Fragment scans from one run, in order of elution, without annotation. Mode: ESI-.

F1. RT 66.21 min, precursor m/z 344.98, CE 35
146.95 2
179.34 2
281.06 100
283.30 3
299.16 2
300.24 4
301.07 6
309.31 7
327.15 61

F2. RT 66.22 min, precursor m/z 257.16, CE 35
74.94 4
76.90 2
92.84 6
118.86 3
140.88 3
143.14 2
177.15 3
183.31 2
189.05 3
197.14 19
199.32 4
203.00 3
211.09 8
213.14 100
221.16 9
223.10 2
225.63 3
229.24 3
235.14 3
239.16 64
241.23 90

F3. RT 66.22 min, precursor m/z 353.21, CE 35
203.11 3
223.24 4
233.31 3
240.99 5
256.96 3
259.26 9
264.91 3
285.29 4
291.22 3
307.05 6
309.52 3
316.07 6
318.21 3
335.26 100
337.12 14
353.07 3

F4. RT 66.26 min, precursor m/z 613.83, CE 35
220.81 18
262.77 13
263.73 13
356.91 15
385.21 23
413.41 19
430.37 11
440.44 21
485.19 9
528.85 13
530.99 9
544.87 19
546.23 27
566.17 9
568.09 100
569.27 9
570.83 23
595.56 85
596.48 44
598.07 13
604.25 39
614.20 18

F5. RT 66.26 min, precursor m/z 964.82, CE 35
673.11 61
735.76 17
896.32 41
900.03 11
904.70 39
920.70 66
941.46 22
942.84 39
946.79 100
964.46 26

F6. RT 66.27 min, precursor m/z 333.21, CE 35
236.86 2
255.31 14
257.16 3
271.24 9
297.26 11
315.27 100

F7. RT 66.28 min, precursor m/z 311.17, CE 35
141.27 5
183.04 100
184.03 26
186.08 4
197.05 12
198.05 8
212.20 3
236.92 3
239.06 3
240.27 6
247.20 6
249.16 6
265.19 10
267.05 18
267.93 3
275.09 4
276.00 4
283.06 4
293.07 83
294.04 5
295.22 5
311.10 34

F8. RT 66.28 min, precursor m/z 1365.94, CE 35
923.93 100

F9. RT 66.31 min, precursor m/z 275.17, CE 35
257.17 100
259.20 3

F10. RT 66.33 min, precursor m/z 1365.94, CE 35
1106.17 32
1254.82 13
1335.32 100

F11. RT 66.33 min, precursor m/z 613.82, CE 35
212.85 25
324.05 19
357.00 38
364.36 13
413.33 24
459.24 13
477.08 27
484.02 18
511.31 28
518.48 18
545.20 15
546.03 24
564.80 88
567.05 55
567.80 12
573.59 16
577.62 29
595.02 100
595.67 18
596.42 52
598.04 21
604.67 17

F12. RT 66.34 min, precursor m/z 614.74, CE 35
257.87 36
329.85 39
501.43 24
509.89 19
511.59 37
518.03 20
527.03 18
541.81 20
543.23 21
545.70 19
546.79 35
552.26 20
568.35 95
569.40 100
570.51 67
573.23 19
575.82 41
594.20 22
596.60 38
597.48 38
605.30 68
606.46 38

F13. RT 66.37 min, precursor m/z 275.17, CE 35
257.12 100
259.23 3

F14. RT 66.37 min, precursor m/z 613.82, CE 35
212.23 17
315.28 11
366.19 13
396.74 45
471.30 11
484.02 8
501.14 36
524.22 29
528.21 30
535.22 14
543.91 9
548.46 73
557.98 11
565.69 9
567.14 29
569.66 40
577.08 23
593.98 21
595.10 21
596.17 100
604.62 11
613.78 22

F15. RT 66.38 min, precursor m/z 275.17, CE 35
258.16 100
260.30 2

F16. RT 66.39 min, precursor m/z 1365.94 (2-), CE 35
1342.63 73
1916.35 12
1921.35 34
1925.56 100
1933.52 31
1942.99 24
1949.15 34
1972.51 58
1999.24 34

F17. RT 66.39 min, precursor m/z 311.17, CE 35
128.90 3
142.91 3
179.16 3
182.97 90
184.10 5
185.06 3
197.07 10
198.11 7
231.25 2
239.22 3
241.31 4
247.13 9
249.26 12
251.29 4
255.25 3
265.19 3
267.27 24
270.73 4
283.09 5
293.19 100
295.13 5
311.26 23

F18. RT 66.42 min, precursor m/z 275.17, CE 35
257.20 100
259.16 2

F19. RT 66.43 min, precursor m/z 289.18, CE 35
271.31 100

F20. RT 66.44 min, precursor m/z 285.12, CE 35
92.96 5
141.12 4
158.89 4
212.27 3
223.17 6
225.12 8
227.24 2
239.23 5
241.20 22
249.15 4
257.12 5
267.19 100
269.16 8

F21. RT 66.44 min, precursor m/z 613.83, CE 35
277.11 10
302.25 12
304.54 10
341.14 9
407.02 9
499.24 14
513.32 11
528.38 10
538.53 10
539.20 17
545.91 12
551.27 40
555.38 11
567.33 70
569.21 100
576.91 14
578.43 25
590.18 82
593.27 13
596.11 34
597.46 10
604.14 51

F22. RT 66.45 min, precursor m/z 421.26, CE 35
171.47 13
177.30 7
183.06 6
191.10 11
221.30 7
223.01 7
235.16 19
277.43 8
282.18 7
325.46 35
337.16 10
339.37 49
343.00 24
346.93 16
357.34 71
362.29 10
374.95 73
377.56 24
385.05 44
386.16 100
401.80 13
403.18 51

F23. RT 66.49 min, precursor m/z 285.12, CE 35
155.11 5
183.42 3
197.35 2
211.22 3
223.32 5
239.20 3
241.26 40
249.06 3
257.28 3
265.32 3
267.05 100
268.11 10
269.20 14
270.43 2
285.00 3

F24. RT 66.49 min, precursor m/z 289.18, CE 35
271.18 100
273.14 3

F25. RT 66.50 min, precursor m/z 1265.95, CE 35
906.31 19
1005.87 44
1105.97 100
1219.22 18
1250.49 11

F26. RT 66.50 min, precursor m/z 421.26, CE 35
175.38 22
185.18 6
191.06 21
263.34 13
273.22 9
294.42 7
325.55 61
331.06 26
335.54 46
339.38 40
349.17 32
357.40 60
359.14 9
361.56 54
375.13 55
375.78 11
377.16 19
377.96 12
385.36 41
386.35 100
403.04 54
412.67 8

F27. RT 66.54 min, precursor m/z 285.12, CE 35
68.82 3
130.06 5
169.41 3
195.07 2
213.26 5
223.24 8
225.13 7
226.95 7
241.25 33
248.91 4
267.10 100
268.08 7
269.23 22

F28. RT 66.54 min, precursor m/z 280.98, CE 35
140.96 5
157.13 5
158.93 4
167.10 7
187.29 6
193.28 5
194.52 5
197.23 5
210.12 12
217.87 8
219.32 4
220.91 40
234.87 19
236.35 39
237.12 75
239.28 7
251.97 9
253.41 4
263.05 100
263.94 7
265.28 99
275.27 4

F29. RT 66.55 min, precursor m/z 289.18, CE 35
271.18 100

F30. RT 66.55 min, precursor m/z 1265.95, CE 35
469.98 13
944.41 4
1006.06 19
1105.89 100
1128.76 2
1221.22 3

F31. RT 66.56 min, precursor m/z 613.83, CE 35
357.37 21
359.41 15
426.18 10
469.31 47
500.12 80
517.49 36
522.90 14
544.67 12
546.34 12
553.55 17
554.21 14
558.62 15
563.41 11
566.99 43
569.05 22
585.14 65
586.54 22
594.83 25
595.57 33
596.48 7
604.37 100
613.75 52

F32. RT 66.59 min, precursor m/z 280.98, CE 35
96.90 3
126.94 6
129.97 3
132.73 6
149.40 3
162.30 3
181.00 7
183.03 4
187.18 7
209.47 3
213.06 4
219.29 5
234.98 21
237.10 52
239.32 16
244.60 6
247.16 4
252.24 8
260.97 4
263.14 100
265.09 39
281.19 6

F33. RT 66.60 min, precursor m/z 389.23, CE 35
143.05 4
148.81 7
163.02 11
227.44 8
246.95 9
261.15 12
275.34 8
284.87 4
289.33 17
293.09 8
301.18 13
317.13 6
321.26 8
327.26 8
343.15 53
345.45 5
346.33 6
353.22 15
354.25 11
370.60 13
371.27 100
372.00 34

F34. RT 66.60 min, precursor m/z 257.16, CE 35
92.92 6
121.11 2
127.06 3
129.08 3
142.95 4
151.13 3
153.18 2
179.22 2
184.91 3
195.13 3
197.19 14
211.25 13
213.23 79
215.33 7
220.92 4
229.38 6
239.19 100
241.20 65
257.10 3

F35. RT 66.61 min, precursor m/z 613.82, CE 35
230.89 39
344.17 46
409.75 23
439.69 31
454.06 35
497.42 18
499.36 17
507.17 23
515.03 32
525.50 25
545.37 52
553.58 28
567.16 100
569.00 18
569.92 91
570.68 22
575.57 94
577.61 19
581.99 48
582.98 94
595.30 69
596.52 49

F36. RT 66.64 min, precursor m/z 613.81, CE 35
221.81 15
282.99 28
411.10 24
544.67 82
555.17 29
568.36 85
577.39 100
578.49 40
594.18 20
595.39 75
596.38 67
605.34 18

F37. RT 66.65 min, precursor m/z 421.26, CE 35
163.63 26
211.31 24
243.22 6
268.11 6
292.47 13
294.90 13
321.45 15
325.63 18
337.20 12
343.69 15
356.01 8
357.25 100
373.78 8
375.21 74
377.29 47
378.27 7
383.67 10
384.40 21
386.13 67
391.17 8
400.95 6
403.25 56

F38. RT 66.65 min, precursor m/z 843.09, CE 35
355.20 22
692.84 37
694.81 81
747.45 76
771.16 86
778.21 53
783.42 100
796.52 49
797.37 80
799.50 47
827.03 80

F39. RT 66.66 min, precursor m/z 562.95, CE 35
205.17 47
232.98 40
256.04 41
306.97 27
318.70 60
426.26 42
451.11 21
454.34 28
467.54 28
472.87 42
475.68 55
478.92 21
494.41 21
499.34 93
504.41 33
516.05 63
517.04 100
519.56 51
524.84 73
526.36 68
544.31 24
554.00 42

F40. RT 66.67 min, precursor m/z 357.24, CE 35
145.18 2
229.14 4
257.19 3
282.26 3
285.25 3
287.37 3
297.04 3
299.29 7
311.15 10
313.21 4
321.58 3
323.29 3
339.30 100
341.34 17

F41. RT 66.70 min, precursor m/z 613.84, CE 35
253.02 31
297.34 41
386.29 24
389.74 23
417.85 28
472.35 34
496.23 39
508.01 27
510.38 39
516.15 30
517.34 56
518.02 48
521.35 18
527.04 62
539.97 21
565.89 21
568.23 48
570.18 78
570.81 49
585.39 59
595.62 100
596.62 32

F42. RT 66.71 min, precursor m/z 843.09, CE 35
432.73 40
472.56 19
493.46 40
627.53 49
658.88 42
670.32 12
707.27 15
752.91 11
769.02 39
787.82 32
796.36 42
797.10 19
810.03 100
823.47 16
824.14 77
825.09 20

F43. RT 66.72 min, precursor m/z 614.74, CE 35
368.34 63
370.30 28
396.30 18
411.01 18
450.35 48
461.56 36
514.11 78
525.63 34
536.89 25
546.01 22
552.31 16
557.37 24
558.30 51
563.68 37
568.30 51
571.07 49
578.28 37
579.45 15
596.16 100
597.05 34
599.80 34
614.43 52

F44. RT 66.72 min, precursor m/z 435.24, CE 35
127.10 13
246.93 12
277.39 20
333.30 25
337.17 18
339.29 26
346.83 35
355.32 17
362.13 15
363.41 12
364.36 9
365.89 20
371.34 29
387.46 19
389.08 38
394.09 20
400.07 75
415.41 17
416.79 100
417.95 46
420.53 23
421.34 20

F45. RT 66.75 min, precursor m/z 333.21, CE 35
221.24 2
255.13 6
271.24 14
287.18 5
297.24 9
299.17 3
315.19 100

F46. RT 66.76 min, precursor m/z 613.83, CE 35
313.39 33
349.08 14
360.32 19
425.38 16
434.36 81
483.46 76
498.61 29
499.24 100
504.22 26
519.27 33
534.53 59
539.74 23
545.03 38
552.30 19
555.74 63
567.46 95
570.64 70
575.27 19
577.01 33
591.35 72
595.00 34
596.06 78

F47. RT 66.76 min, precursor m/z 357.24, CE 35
213.34 3
243.35 3
261.02 5
269.39 3
283.29 2
285.34 3
295.08 2
297.22 2
299.26 3
311.05 10
313.14 11
321.23 3
323.12 3
339.28 100
340.02 3
341.15 8

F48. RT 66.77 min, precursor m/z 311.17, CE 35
170.03 8
183.07 100
184.00 16
197.03 17
197.96 11
212.24 7
240.16 5
243.36 5
247.33 8
249.17 8
253.27 10
267.08 29
268.35 9
275.13 8
275.99 5
280.86 5
283.34 9
292.35 5
293.04 70
294.10 5
294.97 10
311.25 25

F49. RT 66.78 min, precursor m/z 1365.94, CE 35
1366.16 100

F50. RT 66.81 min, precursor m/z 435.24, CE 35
169.25 19
231.20 26
284.96 45
304.90 29
329.91 16
333.22 23
335.24 100
338.73 42
351.10 57
359.22 39
361.04 23
370.80 31
371.45 44
376.85 77
381.17 19
382.55 50
388.95 77
399.34 93
400.21 40
416.41 54
417.20 19
420.26 45

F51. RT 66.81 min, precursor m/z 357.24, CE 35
257.15 3
285.24 3
299.20 3
310.91 10
313.18 4
314.98 2
321.40 3
323.34 5
325.13 2
329.33 3
339.23 100
341.34 16

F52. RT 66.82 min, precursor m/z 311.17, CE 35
168.80 5
169.89 7
183.00 78
183.95 14
185.15 4
197.17 8
197.97 3
212.16 11
231.22 4
238.95 6
243.33 7
247.24 10
249.41 14
255.01 3
263.28 9
264.92 3
267.16 24
271.15 7
277.13 3
293.12 100
295.14 6
311.22 9

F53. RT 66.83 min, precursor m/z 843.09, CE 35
344.18 24
485.46 18
670.75 15
768.45 27
780.53 46
797.10 13
805.08 13
806.08 24
825.01 100
842.72 17

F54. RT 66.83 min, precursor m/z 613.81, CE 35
235.17 18
311.38 46
343.39 26
443.85 33
485.39 30
497.99 28
523.29 18
526.01 38
530.22 37
541.85 55
549.80 33
551.25 51
552.50 30
566.91 18
568.03 91
569.31 63
583.22 24
595.60 100
596.27 54
604.18 30
605.85 26
613.71 40

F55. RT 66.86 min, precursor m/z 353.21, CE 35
183.00 2
229.37 2
241.20 3
258.21 2
259.20 17
296.91 3
307.08 7
308.92 13
317.06 8
325.31 6
334.63 6
335.32 100
337.18 17

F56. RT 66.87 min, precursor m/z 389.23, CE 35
185.41 15
219.04 15
227.14 7
233.35 7
242.74 10
261.30 41
275.15 10
276.89 7
289.24 8
292.97 20
305.29 7
307.27 10
329.17 11
339.66 8
343.06 51
344.41 6
345.41 11
351.37 8
353.40 10
361.00 7
371.13 100
371.87 7

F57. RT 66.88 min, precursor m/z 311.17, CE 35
169.87 8
183.05 100
183.99 24
193.17 4
197.09 11
198.07 6
207.25 5
211.85 7
224.96 4
235.05 4
239.15 8
243.03 6
249.23 15
263.12 7
265.11 8
267.16 24
267.95 5
283.10 8
291.10 5
293.11 94
293.81 10
311.30 26

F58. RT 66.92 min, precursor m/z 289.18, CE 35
271.20 100
273.28 3

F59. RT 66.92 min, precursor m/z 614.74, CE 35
458.12 58
479.13 38
485.13 7
518.34 24
520.86 13
527.26 8
535.30 9
546.27 26
547.05 100
551.24 13
556.40 41
561.12 14
568.29 66
569.17 13
570.21 90
572.96 8
577.92 12
585.22 61
592.15 11
595.94 80
597.03 24
599.04 14

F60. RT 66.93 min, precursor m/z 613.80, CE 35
283.92 16
312.35 8
337.37 44
386.07 12
436.04 35
486.51 25
517.32 56
540.16 18
545.54 11
548.77 22
563.08 26
567.64 100
568.99 34
576.39 7
585.53 10
595.10 88
595.84 83
596.53 52
597.80 27

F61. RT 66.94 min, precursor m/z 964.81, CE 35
806.16 32
810.36 100
902.32 97
918.87 10
920.91 27
946.02 41

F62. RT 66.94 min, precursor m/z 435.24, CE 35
154.86 11
162.81 10
208.78 10
249.01 11
267.14 18
269.17 55
280.96 22
295.20 17
305.04 16
321.33 59
335.23 64
350.00 12
353.31 12
371.17 15
388.33 35
389.08 42
390.18 23
391.20 10
400.22 61
415.40 9
417.14 100
418.20 85

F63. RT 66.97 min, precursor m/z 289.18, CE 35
271.23 100
273.19 4

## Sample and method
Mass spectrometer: LTQ-FT (Thermo Fisher Scientific)
This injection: blank or medium control
Data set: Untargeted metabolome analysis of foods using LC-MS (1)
